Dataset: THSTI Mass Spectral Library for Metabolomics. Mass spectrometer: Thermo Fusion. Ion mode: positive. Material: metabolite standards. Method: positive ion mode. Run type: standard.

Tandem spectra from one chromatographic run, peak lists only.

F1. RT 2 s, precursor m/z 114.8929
(69.070, 46) (72.081, 100) (74.096, 83) (79.054, 64) (87.884, 29) (96.081, 57) (97.064, 28).

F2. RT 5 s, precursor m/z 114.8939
(69.070, 29) (72.081, 100) (74.096, 95) (79.054, 89) (95.083, 31) (96.081, 53).

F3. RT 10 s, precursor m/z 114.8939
(69.070, 31) (72.081, 100) (74.096, 48) (79.054, 78) (96.081, 59) (114.893, 23).

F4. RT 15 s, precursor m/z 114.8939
(69.070, 47) (72.081, 77) (74.096, 47) (79.054, 100) (84.080, 25).

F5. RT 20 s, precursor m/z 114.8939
(68.885, 30) (72.081, 100) (74.060, 39) (74.096, 70) (79.054, 82) (96.081, 50) (99.933, 29).

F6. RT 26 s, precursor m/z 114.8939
(69.070, 33) (72.081, 100) (74.096, 50) (79.054, 76) (96.081, 46) (97.084, 28) (114.893, 43).

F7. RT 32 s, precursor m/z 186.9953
(50.913, 3) (83.085, 28) (88.022, 100) (104.992, 9) (105.048, 4) (112.896, 5) (168.098, 2).

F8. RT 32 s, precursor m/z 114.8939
(69.070, 40) (72.081, 100) (74.096, 44) (79.054, 78) (96.081, 40).

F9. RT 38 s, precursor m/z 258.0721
(130.065, 21) (158.060, 38) (199.086, 100) (217.096, 2) (258.072, 4).

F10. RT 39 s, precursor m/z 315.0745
(96.922, 38) (171.095, 4) (193.837, 3) (251.990, 3) (255.052, 19) (257.068, 4) (280.817, 3) (315.073, 100).

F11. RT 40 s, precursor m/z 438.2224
(52.907, 4) (67.001, 4) (104.904, 4) (112.896, 8) (160.075, 100) (161.079, 55) (167.184, 5) (202.085, 6) (203.089, 5) (219.112, 34) (220.116, 28).

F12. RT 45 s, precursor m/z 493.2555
(146.060, 6) (158.060, 9) (217.097, 3) (231.112, 4) (270.078, 3) (288.089, 11) (299.117, 11) (305.128, 6) (317.127, 55) (334.153, 4) (375.182, 3) (376.164, 25) (417.192, 10) (435.202, 100).

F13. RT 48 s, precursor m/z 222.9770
(98.975, 100) (99.979, 25) (112.003, 5) (116.986, 52) (117.989, 9) (134.996, 19) (140.002, 15) (158.012, 7).

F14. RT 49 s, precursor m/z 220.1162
(57.053, 6) (87.922, 6) (116.057, 7) (160.075, 20) (161.079, 100).

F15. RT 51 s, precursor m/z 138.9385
(93.045, 54) (94.065, 5) (121.039, 100).

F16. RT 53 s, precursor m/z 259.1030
(58.965, 5) (94.929, 14) (110.009, 4) (112.846, 5) (177.181, 5) (189.985, 5) (216.097, 9) (241.092, 5) (259.102, 100).

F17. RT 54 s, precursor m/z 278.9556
(70.887, 4) (149.023, 14) (149.092, 4) (219.056, 7) (237.120, 100) (238.124, 35).

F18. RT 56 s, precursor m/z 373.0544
(114.893, 8) (136.940, 23) (170.026, 7) (193.136, 7) (240.909, 6) (248.121, 6) (263.962, 7) (266.071, 7) (270.819, 7) (275.076, 57) (291.050, 100) (299.105, 6) (355.371, 7).

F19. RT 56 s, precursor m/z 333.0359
(89.869, 5) (96.922, 100) (118.114, 6) (237.120, 7) (256.908, 6) (259.102, 17) (275.075, 38).

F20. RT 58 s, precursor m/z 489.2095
(237.121, 3) (253.094, 55) (275.076, 100) (446.192, 3).

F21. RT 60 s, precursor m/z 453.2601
(237.120, 100) (238.124, 95) (239.126, 79).

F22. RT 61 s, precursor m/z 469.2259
(253.094, 17) (254.098, 16) (255.092, 100).

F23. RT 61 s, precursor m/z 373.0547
(91.994, 3) (114.893, 6) (136.940, 16) (151.179, 3) (248.064, 3) (275.076, 63) (291.050, 100).

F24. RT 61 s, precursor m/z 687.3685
(237.120, 46) (259.102, 100) (473.233, 26).

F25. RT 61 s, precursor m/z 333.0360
(57.084, 11) (67.073, 9) (96.922, 100) (126.160, 9) (136.940, 22) (187.062, 10) (259.103, 17) (275.076, 46).

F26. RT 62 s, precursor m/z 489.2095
(253.094, 54) (275.076, 100).

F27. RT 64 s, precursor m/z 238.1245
(67.077, 4) (71.025, 5) (73.088, 4) (136.112, 5) (179.117, 17) (197.128, 56) (225.886, 4) (238.124, 100).

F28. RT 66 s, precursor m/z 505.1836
(53.918, 5) (89.884, 6) (91.985, 5) (112.896, 18) (253.093, 6) (272.774, 7) (291.050, 100) (312.780, 7) (397.660, 7).

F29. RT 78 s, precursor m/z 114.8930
(72.081, 100) (74.096, 48) (79.054, 58) (96.081, 33).

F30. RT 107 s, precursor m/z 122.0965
(77.038, 5) (79.054, 13) (95.049, 8) (103.054, 11) (104.070, 3) (105.045, 4) (105.070, 100).

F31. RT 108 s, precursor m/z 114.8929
(72.081, 80) (74.060, 37) (74.096, 45) (79.054, 100) (83.072, 36) (91.948, 37) (96.080, 86).

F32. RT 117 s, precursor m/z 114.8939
(50.037, 29) (50.943, 30) (72.081, 98) (74.096, 50) (79.006, 28) (79.054, 100) (81.020, 33) (95.049, 36) (96.081, 67).

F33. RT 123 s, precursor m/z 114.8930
(69.070, 30) (72.081, 66) (79.054, 100) (96.081, 70).

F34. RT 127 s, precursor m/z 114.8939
(67.947, 28) (69.070, 44) (70.065, 35) (72.081, 66) (74.096, 40) (79.054, 100) (96.081, 57) (98.086, 25) (114.893, 31).

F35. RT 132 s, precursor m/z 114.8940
(70.065, 42) (72.081, 74) (74.096, 56) (76.893, 28) (79.054, 100) (96.081, 57).

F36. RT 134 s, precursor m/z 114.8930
(72.081, 67) (74.096, 34) (78.015, 28) (79.054, 75) (96.081, 100) (112.000, 26).

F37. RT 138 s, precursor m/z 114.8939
(52.909, 25) (54.897, 32) (70.910, 25) (72.081, 85) (74.096, 100) (79.054, 72) (96.081, 81) (97.065, 26).

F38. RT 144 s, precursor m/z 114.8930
(51.994, 27) (53.901, 33) (69.070, 52) (72.080, 80) (74.096, 62) (79.054, 100) (96.081, 86) (97.065, 32) (102.065, 33).

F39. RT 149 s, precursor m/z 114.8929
(69.070, 71) (72.081, 55) (74.060, 37) (74.096, 29) (79.054, 100) (96.081, 60) (97.065, 40) (109.880, 27) (114.893, 32).

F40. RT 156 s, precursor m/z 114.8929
(69.070, 27) (71.029, 27) (72.081, 80) (79.054, 100) (92.032, 28) (96.081, 56).

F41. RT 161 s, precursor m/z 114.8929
(69.070, 47) (72.081, 89) (74.096, 56) (79.054, 100) (82.012, 29) (86.886, 32) (88.064, 32) (96.081, 74) (97.064, 39) (114.893, 34).

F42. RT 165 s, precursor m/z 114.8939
(54.920, 29) (69.070, 28) (72.081, 72) (74.060, 32) (79.054, 100) (96.081, 75).

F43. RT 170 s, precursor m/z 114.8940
(69.070, 27) (70.065, 26) (72.081, 78) (74.060, 30) (79.054, 100) (96.081, 72) (114.893, 33).

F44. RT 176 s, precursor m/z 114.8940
(69.070, 48) (72.081, 91) (74.060, 44) (79.054, 100) (96.081, 85).

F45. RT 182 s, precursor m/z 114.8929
(69.070, 62) (72.081, 75) (74.937, 29) (75.076, 28) (79.054, 100) (96.081, 69) (97.065, 38) (101.981, 29) (105.134, 27) (114.893, 33).

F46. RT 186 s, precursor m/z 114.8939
(69.070, 58) (72.080, 97) (74.060, 44) (74.096, 38) (79.054, 100) (96.081, 94).

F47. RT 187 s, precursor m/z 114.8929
(56.911, 36) (69.070, 56) (72.081, 53) (74.096, 46) (79.054, 100) (84.904, 34) (96.080, 91) (108.069, 35).

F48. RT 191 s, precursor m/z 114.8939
(69.070, 48) (72.081, 100) (74.096, 46) (79.054, 89) (96.081, 67) (103.968, 31) (111.069, 35).

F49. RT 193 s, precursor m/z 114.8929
(68.995, 28) (69.070, 38) (72.081, 100) (79.054, 90) (89.089, 29) (96.081, 41).

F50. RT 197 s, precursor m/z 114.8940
(57.043, 37) (69.070, 38) (72.081, 99) (74.060, 39) (74.096, 53) (79.054, 100) (96.081, 70).

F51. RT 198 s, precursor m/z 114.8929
(66.933, 25) (69.070, 26) (72.081, 100) (79.054, 97) (96.081, 58) (97.084, 26) (105.950, 26) (114.893, 34).

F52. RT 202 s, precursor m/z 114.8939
(50.045, 26) (61.046, 25) (69.070, 40) (72.081, 100) (74.096, 26) (79.054, 57) (96.081, 59) (114.893, 42).

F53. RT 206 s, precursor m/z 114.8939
(55.947, 31) (58.965, 28) (69.070, 54) (72.081, 96) (79.054, 100) (96.081, 70).

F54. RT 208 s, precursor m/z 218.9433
(69.038, 5) (87.888, 5) (115.054, 11) (117.057, 5) (136.940, 39) (160.075, 100).

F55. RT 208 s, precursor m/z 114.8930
(52.911, 37) (69.070, 57) (72.081, 100) (74.096, 45) (75.882, 36) (77.088, 34) (79.054, 84) (96.081, 81).

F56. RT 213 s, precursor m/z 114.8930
(72.081, 75) (79.054, 100) (96.081, 50) (114.893, 26).

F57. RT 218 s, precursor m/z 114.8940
(54.037, 26) (55.046, 31) (69.050, 31) (72.081, 75) (74.096, 37) (79.054, 100) (85.895, 25) (96.081, 79) (103.949, 26).

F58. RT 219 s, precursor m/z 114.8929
(69.070, 48) (72.081, 52) (74.096, 47) (79.054, 100) (95.907, 29) (96.081, 55) (97.065, 31) (105.095, 29).

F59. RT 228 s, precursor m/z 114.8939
(69.070, 54) (72.081, 91) (74.060, 37) (79.054, 100) (96.080, 68) (97.064, 43) (97.084, 29) (108.851, 30).

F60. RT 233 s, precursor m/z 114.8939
(69.070, 38) (72.081, 51) (74.060, 28) (74.096, 27) (79.054, 100) (96.081, 42) (107.142, 26).
